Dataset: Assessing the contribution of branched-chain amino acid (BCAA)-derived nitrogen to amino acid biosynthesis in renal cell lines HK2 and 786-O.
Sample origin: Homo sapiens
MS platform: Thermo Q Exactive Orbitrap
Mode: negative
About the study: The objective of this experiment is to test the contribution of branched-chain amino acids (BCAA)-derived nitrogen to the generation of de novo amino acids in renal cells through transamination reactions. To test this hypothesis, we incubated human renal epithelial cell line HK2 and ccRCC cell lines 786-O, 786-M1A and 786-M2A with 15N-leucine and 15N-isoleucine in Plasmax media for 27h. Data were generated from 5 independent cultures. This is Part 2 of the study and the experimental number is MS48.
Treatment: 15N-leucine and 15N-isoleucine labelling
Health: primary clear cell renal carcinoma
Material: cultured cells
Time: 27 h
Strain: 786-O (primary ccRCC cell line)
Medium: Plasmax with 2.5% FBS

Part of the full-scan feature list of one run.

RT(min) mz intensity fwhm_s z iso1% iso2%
10.79 184.061 7.6e4 10 - - -
10.79 565.094 6.3e4 8 - - -
10.79 313.973 6.0e4 5 - - -
10.79 214.016 5.1e4 6 - - -
10.82 116.928 4.8e5 9 - - -
10.82 115.003 4.2e5 6 - - -
10.82 397.987 3.3e5 14 - - -
10.82 98.024 3.2e5 174 - - -
10.82 185.154 1.2e5 94 - - -
10.82 231.023 8.6e4 6 - - -
10.82 411.089 8.4e4 8 - - -
10.82 117.055 8.3e4 68 - - -
10.82 215.092 6.0e4 18 - - -
10.82 214.080 6.0e4 8 - - -
10.82 214.070 5.3e4 19 - - -
10.82 159.029 5.0e4 11 - - -
10.84 194.081 9.5e4 72 - - -
10.84 273.991 9.3e4 9 - - -
10.84 175.060 8.8e4 28 - - -
10.84 217.071 5.0e4 9 - - -
10.84 139.975 4.7e4 18 - - -
10.86 301.064 4.7e5 15 - - -
10.86 302.061 2.6e5 16 - - -
10.86 99.925 1.3e5 48 - - -
10.86 174.031 1.1e5 9 - - -
10.86 219.163 1.0e5 37 - - -
10.88 369.067 1.0e5 9 - - -
10.88 323.046 9.0e4 18 - - -
10.88 130.087 7.4e4 17 - - -
10.88 174.016 6.6e4 9 - - -
10.88 324.043 6.1e4 6 - - -
10.90 114.019 6.5e5 7 - - -
10.90 133.021 1.3e5 9 - - -
10.90 156.030 1.2e5 9 - - -
10.90 132.038 8.7e4 13 - - -
10.90 127.040 8.0e4 20 - - -
10.90 168.049 6.3e4 48 - - -
10.90 143.975 5.9e4 10 - - -
10.90 148.033 5.6e4 16 - - -
10.90 132.071 5.1e4 15 - - -
10.90 484.075 4.8e4 6 - - -
10.92 130.050 8.0e5 11 - - -
10.92 288.046 6.2e5 11 1 8 -
10.92 383.972 3.6e5 14 - - -
10.92 155.009 3.2e5 15 - - -
10.92 131.048 1.7e5 11 - - -
10.92 384.969 1.2e5 14 - - -
10.92 309.031 1.1e5 10 - - -
10.92 141.092 9.6e4 73 - - -
10.92 442.068 8.0e4 6 - - -
10.92 216.012 7.2e4 10 - - -
10.92 180.066 6.8e4 5 - - -
10.92 173.008 4.9e4 5 - - -
10.94 89.037 6.8e5 13 - - -
10.94 231.955 1.8e5 8 - - -
10.94 194.004 1.8e5 15 - - -
10.94 115.016 1.8e5 10 - - -
10.94 166.022 1.0e5 35 - - -
10.94 187.060 7.5e4 42 - - -
10.94 483.076 7.4e4 13 - - -
10.94 265.067 6.4e4 6 - - -
10.94 478.065 5.9e4 9 - - -
10.94 456.083 5.8e4 6 - - -
10.94 258.920 5.5e4 45 - - -
10.96 103.999 7.3e5 173 - - -
10.96 105.936 6.8e5 20 - - -
10.96 125.900 3.3e5 16 - - -
10.96 115.920 2.8e5 11 - - -
10.96 187.987 1.9e5 11 - - -
10.96 143.915 1.4e5 38 - - -
10.96 331.013 9.7e4 9 - - -
10.96 307.125 8.2e4 8 - - -
10.96 345.028 6.7e4 18 - - -
10.96 155.015 5.9e4 9 - - -
10.96 207.829 5.7e4 15 - - -
10.96 310.028 5.5e4 11 - - -
10.96 188.984 5.3e4 8 - - -
10.96 443.065 4.8e4 6 - - -
10.98 305.995 4.9e5 14 - - -
10.98 129.032 3.5e5 13 - - -
10.98 132.035 2.9e5 15 - - -
10.98 76.970 2.7e5 5 - - -
10.98 132.014 2.6e5 11 - - -
10.98 160.061 2.1e5 13 - - -
10.98 132.047 1.7e5 8 - - -
10.98 306.991 1.5e5 13 1 33 -
10.98 281.248 9.7e4 29 - - -
10.98 329.107 6.1e4 10 - - -
10.98 464.050 5.3e4 8 - - -
10.98 132.040 5.2e4 11 - - -
11.00 196.069 1.6e5 14 - - -
11.00 132.016 1.3e5 13 - - -
11.00 213.016 6.3e4 8 - - -
11.00 332.010 5.6e4 8 - - -
11.00 243.098 5.0e4 13 - - -
11.00 309.076 4.7e4 9 - - -
11.03 112.040 2.4e5 21 - - -
11.03 217.007 1.5e5 16 - - -
11.03 382.550 9.4e4 19 2 41 -
11.03 190.017 8.2e4 14 - - -
11.03 272.053 7.7e4 11 - - -
11.03 474.145 7.6e4 15 - - -
11.03 141.923 6.5e4 15 - - -
11.03 385.968 5.1e4 14 - - -
11.05 341.108 7.6e4 18 - - -
11.05 276.931 5.3e4 33 - - -
11.07 254.881 2.0e5 29 - - -
11.07 348.053 1.2e5 10 - - -
11.07 259.975 1.1e5 15 - - -
11.07 468.128 7.3e4 11 - - -
11.07 244.170 5.9e4 10 - - -
11.09 273.991 8.4e4 11 - - -
11.11 144.975 3.3e5 21 - - -
11.11 350.860 9.8e4 28 - - -
11.11 314.929 6.7e4 28 - - -
11.11 391.907 6.4e4 13 - - -
11.11 277.999 5.8e4 16 - - -
11.11 172.949 5.3e4 8 - - -
11.11 299.968 4.9e4 13 - - -
11.11 488.160 4.7e4 9 - - -
11.13 138.019 6.3e5 14 - - -
11.13 252.883 2.0e5 29 - - -
11.13 404.103 1.9e5 16 - - -
11.13 104.035 1.8e5 21 - - -
11.13 231.023 1.1e5 18 - - -
11.13 350.040 5.7e4 6 - - -
11.13 109.052 4.8e4 15 - - -
11.13 259.065 4.7e4 6 - - -
11.15 343.090 1.1e5 11 - - -
11.15 219.185 8.1e4 20 - - -
11.15 286.911 5.7e4 23 - - -
11.15 313.984 5.4e4 9 - - -
11.15 172.969 5.1e4 11 - - -
11.15 160.849 5.0e4 18 - - -
11.17 159.066 8.5e4 71 - - -
11.17 260.128 5.2e4 56 - - -
11.19 154.027 3.7e5 20 - - -
11.19 78.919 1.5e5 29 - - -
11.19 195.050 1.1e5 45 - - -
11.19 274.880 7.5e4 30 - - -
11.19 222.764 5.5e4 21 - - -
11.21 129.092 4.8e5 11 - - -
11.21 174.961 1.3e5 26 - - -
11.21 140.919 1.1e5 40 - - -
11.21 94.977 7.5e4 21 - - -
11.21 172.949 6.7e4 11 - - -
11.21 343.123 5.4e4 14 - - -
11.23 330.860 6.5e4 29 - - -
11.26 182.058 8.2e5 24 1 6 -
11.26 122.985 1.2e5 21 - - -
11.26 96.984 9.7e4 80 - - -
11.26 228.063 6.6e4 16 - - -
11.26 312.913 5.5e4 15 - - -
11.28 154.062 3.3e5 38 - - -
11.28 169.098 2.6e5 54 1 12 -
11.28 233.923 2.6e5 30 - - -
11.28 155.946 1.6e5 53 1 18 -
11.28 152.011 1.1e5 23 - - -
11.28 168.042 8.0e4 24 - - -
11.28 95.961 5.1e4 14 - - -
11.28 277.144 4.8e4 34 - - -
11.28 301.071 4.7e4 52 - - -
11.30 105.936 7.3e5 15 - - -
11.30 146.965 4.5e5 23 - - -
11.30 334.125 4.2e5 10 1 13 -
11.30 96.977 3.9e5 92 - - -
11.30 76.970 3.7e5 49 - - -
11.30 125.900 2.7e5 10 - - -
11.30 78.959 1.3e5 15 - - -
11.30 142.917 1.1e5 25 - - -
11.30 116.035 8.7e4 73 - - -
11.30 120.045 7.7e4 62 - - -
11.32 95.980 5.2e5 13 - - -
11.32 164.035 2.7e5 59 - - -
11.32 184.967 1.8e5 66 - - -
11.32 240.143 9.0e4 78 - - -
11.32 131.034 8.7e4 46 - - -
11.34 249.170 1.0e5 96 - - -
11.34 394.849 7.1e4 16 - - -
11.34 332.858 6.4e4 29 - - -
11.34 118.951 5.1e4 15 - - -
11.34 393.986 4.8e4 11 - - -
11.36 171.006 3.8e5 14 - - -
11.36 103.003 1.2e5 37 - - -
11.36 116.959 8.4e4 73 - - -
11.36 211.133 7.5e4 65 - - -
11.36 147.023 5.3e4 5 - - -
11.36 370.868 4.7e4 20 - - -
11.38 193.035 8.0e5 19 1 7 -
11.38 253.049 1.7e5 11 - - -
11.38 400.867 6.7e4 19 - - -
11.38 176.817 6.5e4 32 - - -
11.40 102.056 4.7e5 11 - - -
11.40 103.040 2.4e5 14 - - -
11.40 300.048 1.0e5 16 - - -
11.40 219.186 8.0e4 9 - - -
11.40 145.050 7.5e4 81 - - -
11.42 125.899 2.4e5 13 - - -
11.42 178.814 9.7e4 43 - - -
11.42 93.019 6.8e4 52 - - -
